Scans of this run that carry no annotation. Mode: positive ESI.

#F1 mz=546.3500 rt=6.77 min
184.0756 <36>
185.0945 <11>
186.0670 <4>
526.5986 <5>
527.4041 <95>
528.3922 <100>
529.3835 <11>

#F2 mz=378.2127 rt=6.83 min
85.0919 <10>
95.0968 <12>
97.0457 <42>
99.0992 <51>
100.9940 <23>
113.0576 <34>
123.1163 <23>
141.1664 <25>
155.1574 <9>
157.0918 <31>
248.1849 <31>
251.1595 <9>
290.2206 <13>
318.1180 <15>
343.2547 <17>
359.3638 <11>
360.3030 <100>
361.1989 <80>

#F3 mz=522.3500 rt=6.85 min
104.1069 <43>
105.1101 <14>
184.0735 <100>
185.0772 <37>
186.0778 <27>
504.3360 <12>
522.3458 <26>

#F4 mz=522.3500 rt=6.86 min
184.1210 <24>
185.1106 <9>
186.0960 <6>
502.4388 <4>
503.4642 <35>
504.4097 <100>

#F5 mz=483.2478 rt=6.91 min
104.1069 <37>
146.9820 <24>
184.0736 <100>
185.0773 <7>
337.2744 <13>
464.3144 <8>
483.2489 <70>

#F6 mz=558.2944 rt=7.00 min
497.1575 <6>
499.2621 <100>
502.3151 <5>
506.7274 <4>
540.4560 <12>
541.3644 <14>

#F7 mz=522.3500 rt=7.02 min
104.1069 <47>
105.1102 <17>
184.0735 <100>
185.0770 <39>
186.0778 <29>
504.3356 <14>
522.3456 <29>

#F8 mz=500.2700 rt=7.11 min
337.2741 <4>
439.2227 <14>
457.2331 <100>
500.2765 <15>

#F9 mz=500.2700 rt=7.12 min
439.2249 <100>
457.2374 <81>
482.3160 <20>
483.3095 <5>

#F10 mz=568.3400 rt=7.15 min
509.2787 <100>
550.4119 <5>
551.4038 <6>

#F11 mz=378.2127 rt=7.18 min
97.0870 <31>
98.9544 <43>
101.0626 <21>
110.9813 <18>
113.0667 <29>
115.1210 <22>
123.1412 <14>
141.1169 <25>
155.1443 <11>
157.0937 <37>
159.1792 <11>
248.1857 <20>
290.2579 <11>
317.3810 <10>
318.2591 <14>
343.2357 <13>
360.3279 <100>
361.1606 <74>

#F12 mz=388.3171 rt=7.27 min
169.0617 <5>
353.1764 <11>
370.3554 <12>
371.2039 <100>

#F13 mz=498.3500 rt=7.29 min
104.1070 <4>
184.0735 <100>
185.0772 <38>
186.0779 <32>

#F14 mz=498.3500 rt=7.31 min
184.0868 <100>
185.0773 <38>
186.0660 <21>
478.3515 <4>
479.3839 <64>
480.3459 <97>

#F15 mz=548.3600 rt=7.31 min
184.0580 <28>
185.0842 <10>
529.4685 <100>
530.4102 <74>

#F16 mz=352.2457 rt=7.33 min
121.1583 <10>
164.1441 <15>
165.1851 <49>
166.1273 <12>
171.1321 <11>
194.2308 <76>
210.1426 <25>
218.1761 <13>
222.2197 <18>
224.2221 <8>
238.1391 <11>
250.1790 <6>
292.3361 <11>
306.3147 <75>
316.3770 <7>
334.2330 <100>
335.2559 <51>
350.2509 <70>

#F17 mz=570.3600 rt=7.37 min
184.0678 <15>
510.3501 <9>
552.3972 <100>
553.4518 <25>

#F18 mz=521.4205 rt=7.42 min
223.1803 <4>
345.3011 <7>
375.3917 <7>
377.3556 <4>
391.4038 <6>
439.4369 <4>
457.4633 <34>
459.4772 <4>
467.4240 <31>
485.4398 <64>
503.4521 <100>

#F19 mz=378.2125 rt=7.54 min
97.1173 <20>
99.0503 <25>
101.0976 <13>
113.0041 <18>
115.0296 <30>
141.0879 <18>
157.1368 <26>
231.1002 <10>
248.2046 <24>
318.1033 <12>
320.1707 <9>
321.1327 <47>
322.0542 <100>
342.2826 <8>
343.2231 <16>
359.3977 <9>
360.3433 <52>
361.2383 <58>

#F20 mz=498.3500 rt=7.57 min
104.1069 <43>
105.1101 <15>
184.0735 <100>
185.0772 <37>
186.0779 <25>
480.3349 <10>
498.3459 <22>

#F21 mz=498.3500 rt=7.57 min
104.0999 <9>
184.0549 <31>
185.0710 <10>
479.3777 <100>
480.3482 <68>

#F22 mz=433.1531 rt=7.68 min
215.0847 <9>
223.0451 <7>
244.9458 <7>
271.2164 <10>
279.1283 <25>
321.0191 <26>
335.1534 <77>
377.0590 <100>
415.3221 <14>
416.2660 <5>

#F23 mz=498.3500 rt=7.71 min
104.1068 <44>
105.1101 <16>
184.0734 <100>
185.0771 <41>
186.0778 <29>
480.3349 <10>
498.3461 <15>

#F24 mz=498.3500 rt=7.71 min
104.1231 <9>
184.0681 <26>
185.0966 <11>
186.0926 <5>
478.5414 <5>
479.3991 <62>
480.3652 <100>

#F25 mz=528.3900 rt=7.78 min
104.1068 <43>
184.0734 <100>
510.3824 <11>
528.3931 <37>

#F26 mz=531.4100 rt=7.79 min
104.1069 <43>
105.1101 <13>
184.0735 <100>
185.0771 <36>
186.0780 <24>
513.3958 <10>
531.4056 <20>

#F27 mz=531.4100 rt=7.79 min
184.1026 <28>
185.0475 <10>
186.0668 <5>
512.4363 <68>
513.4325 <100>
531.4151 <10>

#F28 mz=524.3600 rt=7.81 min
184.0745 <25>
185.0886 <10>
186.1140 <5>
505.4469 <46>
506.4081 <100>

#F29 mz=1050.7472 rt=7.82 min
104.1070 <58>
184.0737 <100>
504.3457 <10>
511.3893 <10>
522.3564 <49>
523.3592 <6>
529.3996 <50>
530.4025 <4>

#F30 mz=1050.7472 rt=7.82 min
504.3608 <14>
511.4268 <15>
522.3852 <99>
528.5728 <5>
529.4163 <100>
536.3710 <8>
543.4253 <7>
625.4636 <42>
632.5350 <42>

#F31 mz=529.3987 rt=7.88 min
104.1069 <40>
105.1102 <9>
184.0735 <100>
185.0772 <21>
512.3925 <11>

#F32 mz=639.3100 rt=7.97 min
393.0867 <5>
394.0898 <8>
395.0922 <6>
526.1838 <15>
527.1865 <30>
582.2460 <24>
583.2492 <100>
639.3118 <15>

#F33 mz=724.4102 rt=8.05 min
387.3105 <15>
479.2913 <15>
493.3260 <16>
533.5231 <16>
551.4227 <16>
594.4890 <22>
620.7597 <15>
649.4678 <17>
661.7478 <15>
663.5749 <32>
664.5952 <35>
666.4781 <18>
688.9229 <31>
689.7713 <24>
705.8314 <27>
706.6502 <79>
707.5890 <100>
716.1546 <15>

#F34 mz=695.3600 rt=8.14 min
365.3267 <18>
451.2521 <19>
521.2386 <20>
563.5380 <22>
565.5205 <44>
579.4951 <21>
581.2220 <36>
591.4898 <22>
607.3935 <26>
619.6356 <21>
621.4763 <19>
635.5728 <51>
636.6944 <19>
637.6299 <39>
651.7285 <17>
660.4569 <22>
677.5432 <100>
678.6351 <69>

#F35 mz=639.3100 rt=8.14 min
337.0241 <4>
393.0866 <6>
394.0899 <10>
395.0923 <9>
471.1234 <4>
526.1842 <18>
527.1870 <34>
582.2463 <23>
583.2496 <100>
639.3109 <11>

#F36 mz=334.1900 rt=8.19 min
97.0292 <24>
99.1143 <31>
101.1217 <37>
113.0929 <24>
115.1243 <27>
123.0713 <20>
131.1489 <18>
149.0998 <26>
157.0714 <17>
169.1481 <38>
171.1551 <37>
204.2071 <14>
215.2011 <17>
257.1403 <13>
274.1949 <14>
299.1797 <26>
316.2180 <100>
317.1510 <99>

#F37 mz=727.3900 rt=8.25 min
123.0415 <4>
369.1822 <11>
557.2114 <5>
613.2686 <40>
669.3312 <100>
727.3854 <31>

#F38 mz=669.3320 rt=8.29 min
181.0262 <17>
245.0940 <8>
283.1099 <11>
313.1203 <29>
369.1829 <100>
557.2071 <56>
613.2697 <98>
669.3318 <46>

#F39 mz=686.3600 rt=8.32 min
429.2094 <6>
431.1821 <7>
556.3472 <6>
591.4476 <4>
598.4886 <5>
610.5288 <5>
612.4416 <5>
625.6192 <5>
626.4930 <7>
627.4597 <9>
628.4825 <16>
642.5625 <5>
651.5087 <13>
667.4118 <6>
668.6667 <25>
669.4958 <100>

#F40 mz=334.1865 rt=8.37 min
97.0460 <19>
99.1242 <18>
109.1299 <12>
111.1400 <9>
113.1001 <24>
115.1393 <23>
123.1480 <13>
139.1215 <9>
155.1142 <11>
157.1041 <17>
167.1631 <16>
169.1379 <27>
171.1616 <21>
271.2563 <9>
274.1291 <21>
299.2200 <14>
316.2349 <53>
317.1302 <100>

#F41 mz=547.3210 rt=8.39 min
361.1987 <5>
389.3935 <6>
399.3692 <5>
417.3528 <15>
433.2889 <8>
447.3453 <5>
459.3108 <8>
487.4308 <24>
488.5279 <4>
489.3145 <12>
501.3793 <5>
503.5055 <6>
511.3488 <12>
512.4322 <7>
528.5020 <16>
529.4502 <100>
530.3561 <20>
538.6553 <4>

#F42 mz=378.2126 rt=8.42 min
99.0589 <6>
157.1547 <4>
319.1938 <100>
320.1975 <5>
360.2521 <9>
361.1578 <9>

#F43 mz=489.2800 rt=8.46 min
123.0411 <32>
167.9060 <22>
181.0831 <22>
185.7932 <21>
209.0799 <21>
237.1455 <100>
247.1680 <38>
255.1203 <31>
265.1788 <38>
297.1306 <23>
319.1948 <60>
325.2085 <24>
369.2102 <46>
444.3186 <29>
445.3312 <31>
449.9674 <23>
471.1566 <55>
471.4205 <46>

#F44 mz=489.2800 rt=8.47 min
237.1986 <19>
265.1914 <16>
275.2023 <11>
293.1945 <6>
319.1210 <7>
359.1409 <12>
401.3223 <11>
415.2876 <6>
429.2329 <19>
431.2615 <12>
443.3826 <7>
445.4064 <12>
453.3413 <15>
454.2624 <7>
470.3469 <6>
471.3427 <100>
472.3054 <31>
480.7397 <25>

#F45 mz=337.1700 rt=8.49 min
149.1438 <18>
171.0656 <28>
185.0512 <28>
199.0421 <24>
209.1400 <20>
210.9903 <27>
213.0508 <20>
223.1481 <19>
225.0329 <83>
239.0771 <74>
245.2056 <67>
253.0383 <26>
263.2125 <79>
267.0415 <21>
281.0745 <17>
319.2521 <94>
333.1655 <21>
335.1745 <100>

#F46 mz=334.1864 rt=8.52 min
97.1349 <37>
99.1157 <16>
101.1192 <29>
109.1496 <14>
113.1163 <20>
115.0721 <27>
123.0306 <12>
131.1034 <14>
149.0912 <20>
157.1720 <17>
166.9919 <15>
169.1519 <22>
171.0894 <25>
203.2342 <10>
299.2363 <25>
306.1211 <14>
316.2213 <67>
317.2055 <100>

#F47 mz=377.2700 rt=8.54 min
123.1454 <1>
157.0779 <1>
158.1059 <1>
191.1483 <1>
195.1217 <2>
271.2318 <1>
289.1159 <2>
303.2635 <1>
317.2803 <1>
319.1931 <12>
331.3001 <1>
333.2198 <1>
335.0815 <1>
341.2738 <1>
342.1688 <1>
359.2234 <9>
360.2312 <4>
377.2692 <100>

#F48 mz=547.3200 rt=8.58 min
415.3593 <10>
417.3474 <7>
433.3709 <36>
459.4669 <5>
487.2590 <17>
488.3139 <5>
489.3007 <6>
493.5623 <4>
503.4038 <4>
511.4048 <14>
528.6586 <10>
529.4812 <100>
530.4017 <15>

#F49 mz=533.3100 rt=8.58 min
97.0645 <12>
109.1000 <9>
115.0749 <9>
123.0412 <9>
135.1179 <9>
197.0792 <8>
255.1226 <16>
285.8173 <8>
319.1950 <21>
347.9214 <22>
360.8231 <9>
415.8568 <12>
421.3281 <11>
474.8717 <100>
492.8842 <17>
497.4363 <21>
515.4503 <32>
533.3177 <25>

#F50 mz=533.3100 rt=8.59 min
403.1798 <23>
419.2713 <6>
431.3240 <5>
433.3175 <8>
444.8433 <6>
445.4903 <9>
471.4811 <6>
473.1631 <28>
473.9807 <9>
475.1459 <19>
487.4383 <7>
489.3252 <9>
497.4081 <29>
498.2408 <9>
514.4480 <10>
515.3636 <100>
516.2416 <21>
524.8511 <26>

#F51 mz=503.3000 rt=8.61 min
255.1779 <4>
325.2299 <6>
371.2538 <7>
373.2374 <9>
377.2701 <12>
387.3884 <5>
415.3841 <7>
433.1994 <6>
443.2892 <24>
445.2766 <13>
459.0923 <7>
466.5077 <6>
467.4099 <36>
468.2333 <7>
484.7177 <19>
485.4105 <100>
486.3107 <33>
494.7072 <5>

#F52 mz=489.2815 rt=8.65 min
209.1114 <4>
319.3071 <5>
331.3607 <5>
359.2726 <9>
377.3931 <4>
401.1939 <11>
429.3217 <16>
431.3653 <11>
443.3745 <6>
445.3752 <8>
453.4655 <18>
454.3117 <6>
461.3482 <4>
470.3391 <8>
471.4681 <100>
472.2732 <30>
480.8564 <28>

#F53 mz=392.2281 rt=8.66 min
97.1263 <19>
113.0654 <20>
127.1412 <12>
149.1774 <16>
150.0986 <10>
157.1853 <22>
262.2491 <10>
279.3349 <19>
280.2185 <15>
293.2266 <13>
332.2760 <17>
334.2755 <10>
336.3530 <20>
356.2897 <13>
357.2701 <28>
373.6566 <29>
374.3959 <100>
375.1994 <89>

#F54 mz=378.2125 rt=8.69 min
99.0436 <9>
99.1332 <5>
115.0750 <9>
123.0807 <10>
129.0992 <5>
134.1702 <6>
142.0998 <7>
157.0855 <7>
167.1524 <6>
197.9720 <6>
241.9582 <6>
277.7888 <7>
318.8651 <5>
319.1942 <100>

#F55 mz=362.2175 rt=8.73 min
95.0193 <6>
97.1286 <13>
99.1201 <21>
101.0737 <10>
111.0950 <7>
113.1013 <14>
115.1320 <9>
123.0979 <9>
157.0747 <23>
181.0941 <6>
284.7975 <6>
299.2070 <5>
302.1869 <10>
303.2058 <17>
326.3676 <5>
327.2398 <10>
344.2774 <40>
345.2051 <100>

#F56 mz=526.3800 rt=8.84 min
184.0862 <81>
185.0331 <31>
186.0265 <19>
507.4601 <33>
508.3799 <100>
509.3644 <7>

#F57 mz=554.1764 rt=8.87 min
295.2342 <6>
309.2459 <5>
423.2361 <6>
424.2059 <7>
439.4898 <5>
465.2567 <10>
466.2791 <7>
491.3326 <6>
493.3919 <9>
494.3916 <12>
495.2701 <8>
496.3430 <10>
508.5909 <5>
518.3243 <7>
519.3135 <12>
535.3890 <16>
536.3796 <40>
537.4042 <100>

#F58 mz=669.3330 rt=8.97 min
181.0262 <17>
245.0941 <7>
283.1099 <12>
313.1202 <31>
369.1828 <100>
557.2068 <56>
613.2692 <98>
669.3309 <42>

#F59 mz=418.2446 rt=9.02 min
123.0877 <4>
127.1065 <5>
274.9727 <8>
289.1543 <5>
331.2513 <8>
345.2078 <4>
359.2288 <17>
361.1065 <10>
363.1480 <11>
373.1883 <8>
375.2818 <5>
383.2711 <12>
384.1898 <6>
391.2375 <7>
400.3943 <7>
401.2926 <100>
402.3019 <26>

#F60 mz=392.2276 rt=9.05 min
97.0620 <19>
99.0740 <25>
111.1367 <15>
113.1191 <25>
115.0290 <16>
123.0612 <16>
149.0892 <16>
157.1135 <35>
195.1220 <15>
279.2748 <23>
280.1666 <30>
332.2634 <14>
356.3500 <13>
357.2286 <33>
373.4195 <24>
374.3081 <100>
375.1986 <96>
384.2554 <13>

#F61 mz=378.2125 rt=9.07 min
95.1111 <39>
97.0972 <48>
99.1225 <66>
101.1004 <40>
111.1324 <43>
113.1046 <25>
115.1315 <53>
123.1253 <33>
141.1043 <38>
155.0525 <23>
157.0992 <43>
171.2063 <21>
248.1814 <68>
319.1285 <19>
342.2687 <23>
343.2063 <24>
360.1530 <100>
361.1855 <98>

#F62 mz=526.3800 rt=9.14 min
184.0925 <23>
185.0640 <6>
507.4162 <100>
508.3497 <38>

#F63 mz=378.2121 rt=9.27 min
97.0745 <45>
99.0411 <60>
101.1210 <20>
111.1305 <26>
113.0692 <46>
115.1017 <41>
137.1768 <22>
141.0835 <40>
142.1611 <19>
155.1391 <24>
157.0220 <40>
231.2047 <18>
248.2723 <38>
318.1100 <29>
332.3510 <14>
359.4249 <16>
360.3282 <95>
361.1844 <100>

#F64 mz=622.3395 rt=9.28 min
503.2176 <9>
506.3646 <10>
562.3605 <100>
563.3201 <17>
603.5499 <4>
604.5124 <16>
605.4773 <8>
613.1516 <5>

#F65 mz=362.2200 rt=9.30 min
99.0579 <18>
101.1128 <18>
111.1520 <9>
113.0287 <18>
115.1411 <10>
123.0179 <8>
157.0475 <22>
171.1827 <6>
181.1560 <9>
215.1615 <7>
243.1826 <5>
285.1913 <5>
302.0813 <10>
327.2018 <11>
343.0779 <7>
344.3762 <42>
345.2213 <100>
352.9311 <8>

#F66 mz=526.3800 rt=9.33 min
184.0884 <16>
185.0658 <6>
507.4222 <14>
508.3784 <100>

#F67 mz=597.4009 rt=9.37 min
219.1278 <100>
524.3080 <4>
579.6544 <12>
580.4025 <20>

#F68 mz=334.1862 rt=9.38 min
97.0931 <25>
109.0069 <9>
113.0875 <19>
115.1008 <24>
123.1217 <13>
141.1231 <9>
149.1090 <15>
157.1281 <13>
167.1534 <11>
169.1302 <18>
171.1880 <18>
187.1197 <9>
215.1330 <19>
257.0989 <8>
274.2359 <14>
299.1432 <21>
316.2628 <43>
317.1642 <100>

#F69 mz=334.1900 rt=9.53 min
99.1269 <19>
101.0630 <27>
113.1065 <25>
123.1472 <12>
131.0830 <12>
141.1152 <9>
149.0450 <13>
157.1105 <15>
167.1262 <16>
169.1469 <17>
171.1508 <28>
215.2036 <23>
257.2130 <13>
276.3024 <13>
299.2003 <15>
306.3142 <10>
316.2213 <86>
317.2040 <100>

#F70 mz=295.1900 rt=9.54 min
277.2161 <100>

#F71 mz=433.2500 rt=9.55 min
275.1945 <5>
321.0433 <5>
345.1871 <5>
373.2166 <10>
375.2177 <5>
387.4234 <7>
389.3341 <4>
397.2560 <12>
398.3062 <8>
405.3068 <8>
415.3362 <100>
416.2916 <42>

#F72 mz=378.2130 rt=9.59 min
99.0821 <45>
109.1452 <10>
113.0439 <28>
115.0566 <31>
137.1385 <8>
139.0786 <8>
141.1756 <27>
142.1397 <10>
155.1539 <10>
157.1577 <20>
159.1716 <15>
248.1248 <19>
265.9876 <10>
290.2857 <8>
318.2344 <12>
343.2206 <23>
360.3341 <100>
361.1763 <85>

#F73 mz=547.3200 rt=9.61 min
341.1429 <5>
405.4224 <6>
417.1729 <17>
447.1914 <7>
459.3567 <12>
471.3581 <6>
485.3625 <5>
486.4486 <5>
487.3443 <38>
488.4180 <11>
489.3456 <11>
501.2998 <7>
503.4179 <6>
511.3711 <14>
512.3790 <8>
528.6078 <20>
529.4521 <100>
530.3701 <34>

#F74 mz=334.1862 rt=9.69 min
97.0729 <27>
99.0500 <16>
109.0976 <24>
111.1376 <17>
113.0993 <29>
115.1270 <23>
141.1593 <19>
149.1681 <13>
157.0043 <18>
166.9602 <21>
169.1180 <41>
171.0931 <45>
215.2407 <10>
271.0948 <12>
299.2218 <19>
306.2381 <11>
316.2812 <76>
317.2036 <100>

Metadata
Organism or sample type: Homo sapiens
Instrument: LTQ Velos ETD
Preparation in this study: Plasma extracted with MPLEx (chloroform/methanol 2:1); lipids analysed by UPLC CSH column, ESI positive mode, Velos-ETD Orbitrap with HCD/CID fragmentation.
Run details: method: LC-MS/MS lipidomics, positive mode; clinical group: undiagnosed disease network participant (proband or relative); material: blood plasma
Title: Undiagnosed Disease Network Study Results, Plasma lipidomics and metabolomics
